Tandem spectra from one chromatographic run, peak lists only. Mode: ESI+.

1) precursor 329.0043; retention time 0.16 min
59.0642 (rel. int. 17)
88.1134 (rel. int. 5)
98.9842 (rel. int. 85)
128.9492 (rel. int. 4)
162.9254 (rel. int. 4)
174.9904 (rel. int. 41)
176.9880 (rel. int. 21)
250.9942 (rel. int. 20)
252.9944 (rel. int. 45)
262.9829 (rel. int. 6)
269.0029 (rel. int. 4)
270.1384 (rel. int. 12)
276.2069 (rel. int. 3)
294.2029 (rel. int. 7)
294.2150 (rel. int. 10)
311.2062 (rel. int. 6)
312.1551 (rel. int. 6)
312.1780 (rel. int. 4)
312.2205 (rel. int. 14)
312.2358 (rel. int. 5)
312.3251 (rel. int. 8)
329.0044 (rel. int. 100)

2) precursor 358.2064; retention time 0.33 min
87.0417 (rel. int. 3)
88.1093 (rel. int. 4)
89.0570 (rel. int. 6)
103.0354 (rel. int. 10)
131.0659 (rel. int. 3)
133.0807 (rel. int. 11)
147.0590 (rel. int. 5)
152.0578 (rel. int. 3)
165.0624 (rel. int. 3)
175.0882 (rel. int. 3)
177.1050 (rel. int. 4)
219.1147 (rel. int. 3)
229.0339 (rel. int. 5)
235.1081 (rel. int. 5)
256.9534 (rel. int. 4)
295.1627 (rel. int. 6)
305.1073 (rel. int. 18)
323.0827 (rel. int. 6)
323.1180 (rel. int. 19)
323.1559 (rel. int. 8)
341.0815 (rel. int. 100)
341.1681 (rel. int. 86)

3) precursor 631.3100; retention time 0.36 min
104.9932 (rel. int. 5)
186.9940 (rel. int. 36)
244.9520 (rel. int. 4)
254.9795 (rel. int. 14)
268.9977 (rel. int. 100)
269.9961 (rel. int. 8)
299.0079 (rel. int. 4)
351.0008 (rel. int. 12)
385.0848 (rel. int. 8)
385.1487 (rel. int. 5)
418.9850 (rel. int. 15)
433.0042 (rel. int. 49)
434.0079 (rel. int. 9)
467.1975 (rel. int. 4)
490.9502 (rel. int. 4)
500.9903 (rel. int. 19)
501.9958 (rel. int. 5)
515.0060 (rel. int. 51)
516.0107 (rel. int. 8)
571.0237 (rel. int. 4)
582.9883 (rel. int. 11)
597.0115 (rel. int. 14)

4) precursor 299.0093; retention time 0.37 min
104.9924 (rel. int. 2)
130.9370 (rel. int. 8)
135.0022 (rel. int. 100)
180.9756 (rel. int. 2)
186.9993 (rel. int. 12)
217.0049 (rel. int. 9)
217.0413 (rel. int. 3)
217.0793 (rel. int. 36)
217.1024 (rel. int. 15)
221.0583 (rel. int. 4)
239.0663 (rel. int. 3)
243.0633 (rel. int. 6)
299.0090 (rel. int. 59)

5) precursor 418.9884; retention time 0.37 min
90.9787 (rel. int. 3)
104.9925 (rel. int. 36)
149.0283 (rel. int. 3)
172.9784 (rel. int. 20)
173.0778 (rel. int. 6)
186.9941 (rel. int. 94)
225.0500 (rel. int. 4)
254.9818 (rel. int. 70)
255.1506 (rel. int. 3)
268.9980 (rel. int. 100)
336.9723 (rel. int. 3)
336.9814 (rel. int. 4)
336.9885 (rel. int. 3)
337.0533 (rel. int. 2)
337.1432 (rel. int. 8)
337.1932 (rel. int. 2)
351.0084 (rel. int. 4)
358.9459 (rel. int. 5)
359.0208 (rel. int. 4)
359.1251 (rel. int. 3)
361.1473 (rel. int. 2)
418.9858 (rel. int. 88)

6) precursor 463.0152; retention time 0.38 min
104.9925 (rel. int. 4)
135.0028 (rel. int. 60)
164.9186 (rel. int. 2)
186.9954 (rel. int. 5)
217.0023 (rel. int. 6)
217.0435 (rel. int. 6)
217.0788 (rel. int. 16)
217.0981 (rel. int. 4)
244.9588 (rel. int. 4)
268.9937 (rel. int. 8)
299.0087 (rel. int. 100)
299.0758 (rel. int. 3)
299.0852 (rel. int. 6)
299.1227 (rel. int. 6)
302.9715 (rel. int. 3)
320.9229 (rel. int. 8)
321.0694 (rel. int. 3)
381.0862 (rel. int. 16)
381.1277 (rel. int. 6)
402.9210 (rel. int. 3)
402.9481 (rel. int. 3)
463.0122 (rel. int. 66)

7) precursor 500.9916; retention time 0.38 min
90.9758 (rel. int. 3)
104.9948 (rel. int. 9)
172.9800 (rel. int. 8)
186.9935 (rel. int. 44)
254.9831 (rel. int. 37)
268.9963 (rel. int. 69)
336.9795 (rel. int. 7)
337.1378 (rel. int. 7)
344.9846 (rel. int. 8)
350.9984 (rel. int. 6)
358.9826 (rel. int. 3)
380.9128 (rel. int. 3)
418.9861 (rel. int. 51)
419.1000 (rel. int. 3)
419.1274 (rel. int. 4)
419.1838 (rel. int. 5)
433.0053 (rel. int. 19)
440.9735 (rel. int. 6)
441.0846 (rel. int. 5)
441.1563 (rel. int. 4)
466.1693 (rel. int. 3)
500.9896 (rel. int. 100)

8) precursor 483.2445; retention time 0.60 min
69.0464 (rel. int. 20)
97.0775 (rel. int. 13)
119.0849 (rel. int. 9)
214.9897 (rel. int. 1)
274.9371 (rel. int. 1)
281.1327 (rel. int. 2)
284.1790 (rel. int. 1)
295.1078 (rel. int. 2)
296.9436 (rel. int. 1)
360.9101 (rel. int. 1)
362.9202 (rel. int. 1)
378.9451 (rel. int. 2)
378.9552 (rel. int. 1)
397.2045 (rel. int. 1)
415.2076 (rel. int. 19)
420.9829 (rel. int. 2)
422.9979 (rel. int. 1)
423.1126 (rel. int. 1)
423.2138 (rel. int. 1)
423.2332 (rel. int. 2)
481.7329 (rel. int. 1)
483.2455 (rel. int. 100)

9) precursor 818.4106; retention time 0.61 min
119.0853 (rel. int. 10)
135.0799 (rel. int. 2)
267.1214 (rel. int. 2)
281.1354 (rel. int. 5)
387.1771 (rel. int. 30)
404.2040 (rel. int. 18)
415.2086 (rel. int. 100)
432.2347 (rel. int. 56)
818.4015 (rel. int. 40)

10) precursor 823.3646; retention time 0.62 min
409.1589 (rel. int. 31)
437.1912 (rel. int. 100)
823.3594 (rel. int. 42)

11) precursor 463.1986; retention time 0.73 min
59.0630 (rel. int. 22)
119.0849 (rel. int. 2)
120.0901 (rel. int. 1)
177.0962 (rel. int. 2)
256.9101 (rel. int. 1)
296.8693 (rel. int. 2)
340.8911 (rel. int. 1)
342.0178 (rel. int. 6)
358.9390 (rel. int. 1)
359.0233 (rel. int. 2)
380.9373 (rel. int. 2)
402.8474 (rel. int. 3)
402.9309 (rel. int. 4)
403.0938 (rel. int. 1)
407.1619 (rel. int. 1)
428.2158 (rel. int. 1)
430.0887 (rel. int. 9)
444.9746 (rel. int. 2)
445.2113 (rel. int. 1)
446.1122 (rel. int. 11)
446.1872 (rel. int. 1)
463.1975 (rel. int. 100)

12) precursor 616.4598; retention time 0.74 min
59.0513 (rel. int. 2)
117.0899 (rel. int. 2)
230.2463 (rel. int. 100)
290.2667 (rel. int. 3)
599.4260 (rel. int. 6)
616.4667 (rel. int. 31)

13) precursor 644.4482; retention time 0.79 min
133.0840 (rel. int. 4)
177.1085 (rel. int. 2)
230.2475 (rel. int. 100)
459.2721 (rel. int. 12)
627.4758 (rel. int. 3)

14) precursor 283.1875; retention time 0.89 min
59.0620 (rel. int. 6)
96.9549 (rel. int. 7)
102.9698 (rel. int. 29)
114.9612 (rel. int. 100)
121.1048 (rel. int. 11)
162.9855 (rel. int. 43)
163.0224 (rel. int. 22)
171.0209 (rel. int. 29)
179.1073 (rel. int. 10)
196.1387 (rel. int. 5)
223.0139 (rel. int. 6)
223.0417 (rel. int. 9)
223.0543 (rel. int. 13)
227.0891 (rel. int. 73)
241.1446 (rel. int. 12)
248.1180 (rel. int. 6)
265.1869 (rel. int. 35)
265.2125 (rel. int. 14)
266.1185 (rel. int. 6)
266.1796 (rel. int. 9)
266.2130 (rel. int. 13)
266.9942 (rel. int. 6)

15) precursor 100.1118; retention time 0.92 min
55.0570 (rel. int. 100)
56.0527 (rel. int. 2)
58.0708 (rel. int. 3)
59.0634 (rel. int. 3)
71.9396 (rel. int. 6)
83.0877 (rel. int. 74)
100.1141 (rel. int. 96)

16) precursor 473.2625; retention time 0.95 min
59.0629 (rel. int. 17)
59.0849 (rel. int. 1)
371.1616 (rel. int. 1)
390.9612 (rel. int. 1)
412.9413 (rel. int. 1)
413.1407 (rel. int. 1)
413.2913 (rel. int. 1)
473.2610 (rel. int. 100)

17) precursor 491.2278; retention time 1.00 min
59.0626 (rel. int. 16)
184.0795 (rel. int. 1)
237.0045 (rel. int. 1)
256.9611 (rel. int. 2)
284.9873 (rel. int. 1)
308.1747 (rel. int. 2)
325.1400 (rel. int. 3)
366.9107 (rel. int. 3)
370.9214 (rel. int. 2)
371.0634 (rel. int. 3)
379.1628 (rel. int. 3)
394.3547 (rel. int. 2)
409.1614 (rel. int. 5)
429.0253 (rel. int. 1)
430.9672 (rel. int. 2)
431.1298 (rel. int. 1)
431.2376 (rel. int. 2)
450.1418 (rel. int. 2)
473.2658 (rel. int. 3)
473.3180 (rel. int. 3)
474.1305 (rel. int. 1)
491.2308 (rel. int. 100)

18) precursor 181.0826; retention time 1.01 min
54.9868 (rel. int. 10)
54.9923 (rel. int. 3)
56.9676 (rel. int. 3)
77.0355 (rel. int. 7)
98.9759 (rel. int. 100)
102.9671 (rel. int. 3)
105.0398 (rel. int. 6)
140.0031 (rel. int. 34)
152.0592 (rel. int. 6)
181.0851 (rel. int. 41)

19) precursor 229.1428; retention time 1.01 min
54.9419 (rel. int. 17)
59.0642 (rel. int. 56)
81.0741 (rel. int. 17)
84.0926 (rel. int. 35)
95.0917 (rel. int. 18)
95.9620 (rel. int. 36)
109.1026 (rel. int. 25)
127.9521 (rel. int. 95)
143.0895 (rel. int. 17)
150.0642 (rel. int. 17)
154.9799 (rel. int. 35)
168.9752 (rel. int. 55)
169.0892 (rel. int. 25)
176.0800 (rel. int. 19)
187.1404 (rel. int. 45)
188.0079 (rel. int. 13)
188.0263 (rel. int. 19)
194.1568 (rel. int. 20)
211.1381 (rel. int. 21)
212.0968 (rel. int. 21)
212.1288 (rel. int. 14)
229.1414 (rel. int. 100)

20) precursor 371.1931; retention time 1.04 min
59.0636 (rel. int. 100)
71.0890 (rel. int. 3)
88.0713 (rel. int. 3)
88.1131 (rel. int. 13)
101.0598 (rel. int. 4)
111.0461 (rel. int. 9)
121.0947 (rel. int. 3)
129.0554 (rel. int. 26)
147.0716 (rel. int. 6)
208.9249 (rel. int. 3)
259.1917 (rel. int. 3)
268.2594 (rel. int. 53)
271.9384 (rel. int. 5)
308.8755 (rel. int. 5)
308.9487 (rel. int. 4)
310.9745 (rel. int. 4)
326.2957 (rel. int. 9)
326.9805 (rel. int. 3)
336.2212 (rel. int. 4)
353.2627 (rel. int. 3)
353.2747 (rel. int. 12)
371.1935 (rel. int. 93)

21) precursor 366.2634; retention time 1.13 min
88.0768 (rel. int. 3)
88.1135 (rel. int. 100)
201.0449 (rel. int. 3)
279.0920 (rel. int. 26)
349.2820 (rel. int. 2)
366.2633 (rel. int. 32)

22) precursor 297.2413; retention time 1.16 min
57.0745 (rel. int. 12)
59.0626 (rel. int. 4)
101.1087 (rel. int. 7)
121.0993 (rel. int. 5)
145.0977 (rel. int. 4)
149.0229 (rel. int. 100)
150.0252 (rel. int. 94)
176.9547 (rel. int. 3)
196.1384 (rel. int. 4)
205.0846 (rel. int. 10)
206.0860 (rel. int. 24)
214.1655 (rel. int. 7)
236.9936 (rel. int. 8)
237.1142 (rel. int. 4)
243.2080 (rel. int. 4)
261.2138 (rel. int. 6)
279.1979 (rel. int. 4)
279.2341 (rel. int. 16)
279.2564 (rel. int. 6)
280.1601 (rel. int. 64)
280.2079 (rel. int. 4)
281.0497 (rel. int. 15)

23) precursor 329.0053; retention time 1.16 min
59.0640 (rel. int. 18)
88.1119 (rel. int. 9)
98.9844 (rel. int. 100)
102.1296 (rel. int. 4)
139.0071 (rel. int. 4)
162.9276 (rel. int. 6)
174.9907 (rel. int. 47)
176.9812 (rel. int. 5)
176.9963 (rel. int. 8)
183.0595 (rel. int. 9)
209.0529 (rel. int. 5)
250.9881 (rel. int. 4)
251.0013 (rel. int. 16)
252.9967 (rel. int. 50)
268.9568 (rel. int. 4)
269.0112 (rel. int. 5)
269.0343 (rel. int. 5)
269.0968 (rel. int. 5)
294.2213 (rel. int. 14)
312.1920 (rel. int. 7)
312.2187 (rel. int. 12)
329.0013 (rel. int. 99)

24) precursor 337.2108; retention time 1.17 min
59.0634 (rel. int. 100)
127.0939 (rel. int. 3)
154.9258 (rel. int. 3)
173.0534 (rel. int. 5)
195.0924 (rel. int. 3)
201.0447 (rel. int. 6)
214.9548 (rel. int. 3)
216.9482 (rel. int. 13)
236.1395 (rel. int. 3)
250.2299 (rel. int. 3)
254.1500 (rel. int. 3)
256.9579 (rel. int. 5)
256.9706 (rel. int. 4)
259.0038 (rel. int. 3)
276.8959 (rel. int. 2)
279.0915 (rel. int. 34)
279.1799 (rel. int. 3)
295.1637 (rel. int. 5)
295.2049 (rel. int. 2)
318.9853 (rel. int. 8)
320.2823 (rel. int. 4)
337.2125 (rel. int. 69)

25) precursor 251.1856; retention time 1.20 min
59.0507 (rel. int. 3)
109.1003 (rel. int. 4)
113.9536 (rel. int. 6)
117.0914 (rel. int. 4)
119.0863 (rel. int. 5)
121.0268 (rel. int. 9)
139.0387 (rel. int. 5)
149.0232 (rel. int. 100)
149.0569 (rel. int. 14)
159.0781 (rel. int. 3)
165.1146 (rel. int. 4)
166.1378 (rel. int. 5)
167.1311 (rel. int. 3)
177.0535 (rel. int. 16)
195.1181 (rel. int. 4)
205.1270 (rel. int. 4)
209.1064 (rel. int. 6)
214.9647 (rel. int. 3)
215.1843 (rel. int. 4)
233.1140 (rel. int. 11)
233.1497 (rel. int. 7)
251.1875 (rel. int. 70)

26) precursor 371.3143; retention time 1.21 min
57.0775 (rel. int. 4)
59.0631 (rel. int. 100)
88.1136 (rel. int. 48)
89.1120 (rel. int. 3)
111.0452 (rel. int. 10)
129.0543 (rel. int. 30)
129.0614 (rel. int. 4)
147.0608 (rel. int. 9)
147.1144 (rel. int. 3)
241.1781 (rel. int. 3)
241.1885 (rel. int. 8)
259.1866 (rel. int. 11)
266.9957 (rel. int. 36)
268.2632 (rel. int. 9)
288.1176 (rel. int. 13)
336.2587 (rel. int. 4)
353.3025 (rel. int. 4)
354.2502 (rel. int. 8)
354.2874 (rel. int. 10)
354.3352 (rel. int. 4)
354.3722 (rel. int. 24)
355.0714 (rel. int. 31)

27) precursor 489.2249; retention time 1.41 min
59.0633 (rel. int. 8)
93.0713 (rel. int. 1)
105.0709 (rel. int. 24)
121.0704 (rel. int. 2)
225.1285 (rel. int. 2)
247.0839 (rel. int. 3)
295.1952 (rel. int. 6)
309.1743 (rel. int. 4)
369.1806 (rel. int. 15)
383.1558 (rel. int. 3)
386.9389 (rel. int. 3)
409.3639 (rel. int. 4)
429.2581 (rel. int. 1)
489.2201 (rel. int. 100)

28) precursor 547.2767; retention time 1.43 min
59.0629 (rel. int. 15)
119.0824 (rel. int. 1)
133.0813 (rel. int. 1)
147.0749 (rel. int. 1)
177.1085 (rel. int. 1)
247.2048 (rel. int. 1)
248.2051 (rel. int. 1)
291.2339 (rel. int. 2)
292.2275 (rel. int. 1)
292.2468 (rel. int. 1)
315.1778 (rel. int. 1)
316.1720 (rel. int. 1)
336.2520 (rel. int. 1)
336.2753 (rel. int. 1)
403.2258 (rel. int. 3)
404.2196 (rel. int. 2)
487.2276 (rel. int. 1)
530.2288 (rel. int. 1)
530.3737 (rel. int. 17)
547.2783 (rel. int. 100)

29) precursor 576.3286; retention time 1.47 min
88.0753 (rel. int. 1)
88.1135 (rel. int. 28)
447.2607 (rel. int. 1)
456.2611 (rel. int. 1)
479.3892 (rel. int. 1)
496.4163 (rel. int. 4)
515.3477 (rel. int. 1)
515.3703 (rel. int. 1)
525.0005 (rel. int. 1)
541.3337 (rel. int. 1)
558.3525 (rel. int. 1)
559.3275 (rel. int. 1)
559.3808 (rel. int. 3)
576.3274 (rel. int. 100)

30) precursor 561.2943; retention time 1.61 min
59.0632 (rel. int. 10)
501.1186 (rel. int. 1)
503.2474 (rel. int. 1)
544.3758 (rel. int. 1)
544.4071 (rel. int. 1)
561.2925 (rel. int. 100)

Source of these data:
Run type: standard
Material: standard lipid mix
Study: Metabolomics Workbench ST000819 - GNPS - Looking for changes in lipid levels with knock out of ACADM (shACADM) (part II)
Accession: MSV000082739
